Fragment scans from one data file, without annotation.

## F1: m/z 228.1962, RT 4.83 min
83.086:47 95.086:97 109.101:64 175.148:100 193.159:55

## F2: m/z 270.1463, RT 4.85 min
270.146:100

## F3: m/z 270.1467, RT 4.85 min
270.147:100

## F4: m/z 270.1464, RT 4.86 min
270.147:100

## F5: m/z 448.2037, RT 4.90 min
147.081:100 283.052:13 403.146:92 448.204:54

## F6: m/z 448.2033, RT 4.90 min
147.081:100 283.052:13 403.146:89 448.203:52

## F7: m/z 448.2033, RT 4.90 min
147.081:100 283.052:14 403.146:95 448.204:56

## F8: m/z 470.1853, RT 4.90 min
448.203:100 449.207:28 470.185:59

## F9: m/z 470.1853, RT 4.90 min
381.138:37 425.128:29 470.186:100

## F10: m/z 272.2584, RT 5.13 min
60.045:6 242.248:18 254.248:15 272.259:100

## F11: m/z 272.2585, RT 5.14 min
272.258:100

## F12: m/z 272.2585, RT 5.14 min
60.045:6 242.248:19 254.248:15 272.259:100

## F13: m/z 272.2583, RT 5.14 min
60.045:5 242.248:18 254.248:15 272.258:100

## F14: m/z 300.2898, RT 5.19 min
60.045:72 282.279:100 300.290:87

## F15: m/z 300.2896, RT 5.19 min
94.045:4 97.991:7 102.034:100 110.020:22 111.020:8 111.039:12 113.964:5 125.986:16 139.018:7 145.035:6 147.031:6 154.990:10 167.013:27 182.985:4 184.003:8

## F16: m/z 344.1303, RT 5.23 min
155.070:14 163.028:2 181.062:2 251.080:8 273.065:4 322.117:4 344.130:100

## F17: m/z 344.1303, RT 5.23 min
155.070:14 163.028:2 181.062:2 251.080:8 273.065:4 322.117:3 344.130:100

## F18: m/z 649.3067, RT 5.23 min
55.055:3 83.049:7 101.060:2 111.044:15 127.075:4 129.055:2 155.070:77 173.081:17 217.107:28 389.181:5 433.207:5 605.281:8 649.307:100

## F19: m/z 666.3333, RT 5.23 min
83.049:5 111.044:13 155.070:72 173.081:16 217.107:18 605.280:7 649.307:100 666.333:69

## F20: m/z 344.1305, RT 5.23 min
155.070:15 163.028:2 181.062:2 251.080:8 273.065:4 322.118:4 344.131:100

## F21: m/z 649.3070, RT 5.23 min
55.055:3 83.049:7 111.044:14 127.076:5 129.055:2 155.070:77 173.081:18 217.107:27 389.181:5 433.207:5 605.281:9 649.307:100

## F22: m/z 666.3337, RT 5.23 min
83.049:5 111.044:13 155.070:69 173.081:16 217.107:17 605.280:7 649.307:100 666.333:73

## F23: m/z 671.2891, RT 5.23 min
671.289:100

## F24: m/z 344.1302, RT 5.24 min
155.070:14 163.028:2 181.062:2 251.080:8 273.065:4 322.117:3 344.130:100

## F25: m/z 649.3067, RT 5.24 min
55.055:3 83.049:7 111.044:14 127.075:4 129.055:2 155.070:73 173.081:17 217.107:27 389.180:4 433.207:5 605.280:8 649.307:100

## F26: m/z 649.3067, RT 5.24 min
111.044:13 155.070:70 173.081:16 217.107:25 605.280:8 649.306:100

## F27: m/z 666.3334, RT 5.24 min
83.049:5 111.044:13 127.075:3 155.070:73 173.081:17 217.107:17 605.280:7 649.306:100 666.333:72

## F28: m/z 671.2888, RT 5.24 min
318.300:15 319.304:3 344.130:9 345.134:1 649.307:14 650.310:5 651.313:1 666.334:5 667.337:2 671.289:100

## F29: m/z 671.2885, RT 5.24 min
671.288:100

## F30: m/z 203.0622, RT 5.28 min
143.026:19 203.062:100

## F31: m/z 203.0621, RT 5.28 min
143.026:19 203.062:100

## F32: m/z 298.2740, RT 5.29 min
60.045:6 67.054:3 69.070:4 72.044:3 81.070:4 83.086:3 95.086:4 268.264:7 280.264:10 298.274:100

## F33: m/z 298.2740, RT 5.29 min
298.274:100

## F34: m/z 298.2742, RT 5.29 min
60.045:6 67.054:3 69.070:4 72.045:3 81.070:4 83.086:3 95.086:4 268.264:7 280.264:10 298.274:100

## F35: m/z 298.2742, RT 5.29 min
298.275:100

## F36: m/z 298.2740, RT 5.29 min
60.045:6 67.054:3 69.070:4 72.044:3 81.070:4 83.086:3 95.086:4 268.263:7 280.263:9 298.274:100

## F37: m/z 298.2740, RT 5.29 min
298.274:100

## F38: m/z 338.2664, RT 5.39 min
338.266:100

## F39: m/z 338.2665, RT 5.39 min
338.267:100

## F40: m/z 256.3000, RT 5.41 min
60.081:4 256.300:100

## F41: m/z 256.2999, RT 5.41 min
57.070:1 60.081:4 256.300:100

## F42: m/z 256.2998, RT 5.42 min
256.300:100

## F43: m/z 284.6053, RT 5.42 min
119.086:8 147.081:100 253.086:8 259.019:10 262.091:40 264.092:12 273.097:33 277.030:35

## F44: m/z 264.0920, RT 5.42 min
147.080:52 252.584:21 261.589:100 262.091:14

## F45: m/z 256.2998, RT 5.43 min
256.300:100

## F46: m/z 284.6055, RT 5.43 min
119.086:8 147.081:100 253.086:10 259.020:11 262.091:40 264.092:16 273.098:33 277.030:33

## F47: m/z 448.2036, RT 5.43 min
119.086:3 147.081:100 157.101:3 283.052:13 359.156:7 403.146:82 448.203:45

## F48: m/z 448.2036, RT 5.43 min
147.081:92 157.101:4 201.091:20 219.057:4 246.149:6 283.052:12 359.156:7 403.146:100 448.204:67

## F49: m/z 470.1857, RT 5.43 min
268.131:4 381.138:24 425.128:14 470.186:100

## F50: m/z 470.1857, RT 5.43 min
268.131:3 381.138:31 425.128:17 470.186:100

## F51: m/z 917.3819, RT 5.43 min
381.138:30 425.127:5 470.185:100
